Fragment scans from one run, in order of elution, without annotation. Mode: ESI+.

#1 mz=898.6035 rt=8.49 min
m/z (Th): 91.054; 146.104; 173.017; 189.159; 206.162; 257.227; 258.235; 265.107; 273.217; 449.267; 450.270; 451.282; 850.564; 851.564; 879.572; 880.575; 883.576; 893.543; 894.551; 895.553; 896.569; 898.600
Int.: 80; 78; 102; 117; 75; 98; 73; 91; 109; 85; 170; 85; 175; 73; 107; 138; 79; 148; 1000; 900; 270; 228

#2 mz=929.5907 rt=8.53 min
m/z (Th): 163.148; 244.210; 257.229; 259.243; 275.242; 454.319; 471.315; 473.264; 499.317; 529.256; 635.317; 887.608; 893.548; 911.569; 912.567; 913.574; 925.551; 925.602; 926.590; 927.532; 927.571; 929.577
Int.: 117; 150; 269; 134; 117; 113; 160; 154; 115; 117; 246; 104; 150; 459; 238; 174; 158; 175; 178; 174; 322; 1000

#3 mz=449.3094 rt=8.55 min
m/z (Th): 125.129; 137.129; 149.131; 173.134; 174.138; 199.097; 201.169; 203.184; 206.120; 213.122; 229.196; 244.183; 258.228; 294.170; 348.893; 359.203; 393.274; 412.293; 413.252; 446.800; 447.292; 449.303
Int.: 35; 38; 34; 34; 43; 35; 41; 34; 34; 42; 33; 35; 35; 46; 38; 37; 43; 37; 34; 38; 56; 1000

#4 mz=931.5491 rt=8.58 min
m/z (Th): 215.175; 257.231; 331.086; 427.287; 449.265; 513.352; 611.297; 612.310; 655.287; 656.295; 657.287; 881.552; 883.519; 887.538; 888.528; 889.523; 893.553; 893.609; 927.562; 928.554; 929.034; 929.559
Int.: 167; 238; 212; 197; 236; 154; 190; 225; 1000; 300; 197; 188; 143; 223; 156; 186; 255; 167; 392; 756; 229; 445

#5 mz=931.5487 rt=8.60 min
m/z (Th): 187.144; 257.226; 267.036; 329.062; 427.283; 449.264; 453.298; 486.397; 611.304; 612.305; 630.299; 652.263; 655.288; 656.289; 657.295; 888.522; 890.551; 927.543; 928.531; 928.574; 929.025; 929.546
Int.: 72; 97; 75; 72; 118; 134; 105; 73; 220; 73; 75; 81; 1000; 553; 130; 130; 85; 163; 128; 85; 103; 92

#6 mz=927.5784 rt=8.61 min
m/z (Th): 143.106; 169.088; 257.224; 413.288; 447.221; 449.276; 451.273; 481.291; 497.274; 558.781; 611.291; 636.902; 655.287; 656.290; 881.552; 882.545; 887.545; 888.541; 889.547; 923.563; 924.536; 925.567
Int.: 100; 98; 138; 100; 98; 129; 100; 129; 177; 100; 260; 110; 1000; 548; 254; 104; 202; 185; 119; 156; 127; 271

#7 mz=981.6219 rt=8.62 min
m/z (Th): 449.377; 450.387; 451.433; 467.415; 467.659; 493.414; 510.413; 513.430; 568.446; 768.719; 822.692; 839.717; 929.772; 933.761; 937.815; 938.817; 939.197; 941.773; 959.838; 960.826; 978.801; 979.835
Int.: 1000; 679; 197; 142; 229; 411; 224; 142; 137; 137; 147; 211; 137; 150; 771; 340; 176; 203; 161; 158; 150; 311

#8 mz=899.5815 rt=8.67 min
m/z (Th): 119.149; 263.221; 275.193; 307.234; 421.426; 551.571; 552.576; 565.598; 579.626; 583.618; 607.632; 608.636; 609.633; 863.962; 868.964; 881.999; 883.002; 883.986; 896.007; 897.019; 897.988; 898.029
Int.: 78; 65; 138; 61; 74; 127; 80; 61; 89; 214; 1000; 429; 93; 69; 61; 132; 117; 88; 104; 85; 80; 141

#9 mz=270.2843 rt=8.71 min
m/z (Th): 87.096; 129.016; 159.040; 193.216; 201.194; 232.973; 238.776; 247.787; 247.997
Int.: 796; 1000; 759; 741; 741; 778; 648; 963; 704

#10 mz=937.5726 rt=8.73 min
m/z (Th): 147.191; 187.138; 197.199; 262.283; 289.220; 415.462; 435.445; 449.492; 459.386; 469.533; 473.527; 482.488; 516.579; 659.654; 886.853; 893.993; 895.012; 900.923; 934.011; 934.027; 935.058; 936.035
Int.: 487; 442; 460; 434; 407; 478; 407; 735; 540; 407; 460; 407; 425; 920; 425; 735; 929; 434; 504; 442; 619; 1000

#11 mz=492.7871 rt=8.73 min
m/z (Th): 149.100; 169.137; 173.114; 174.118; 217.209; 221.047; 223.266; 239.272; 295.302; 301.243; 301.369; 321.331; 357.092; 362.432; 391.358; 392.308; 405.195; 413.387; 450.495; 451.040; 455.504; 472.551
Int.: 683; 700; 733; 717; 717; 633; 733; 800; 784; 683; 717; 683; 700; 633; 683; 717; 767; 683; 700; 850; 1000; 733

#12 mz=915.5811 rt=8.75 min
m/z (Th): 255.995; 317.220; 473.502; 474.496; 494.813; 495.519; 539.523; 621.638; 639.669; 643.633; 665.692; 719.836; 805.953; 849.988; 870.960; 874.949; 877.944; 898.029; 899.015; 913.037; 913.979; 914.052
Int.: 288; 347; 1000; 616; 320; 995; 301; 310; 356; 320; 292; 297; 383; 310; 356; 338; 297; 708; 625; 297; 411; 612

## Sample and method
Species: Cyanobacteria
Instrument: maXis
Preparation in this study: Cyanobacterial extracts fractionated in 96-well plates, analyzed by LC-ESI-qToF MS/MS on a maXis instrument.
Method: LC-ESI-qToF MS/MS, maXis
Title: Cyanobacteria
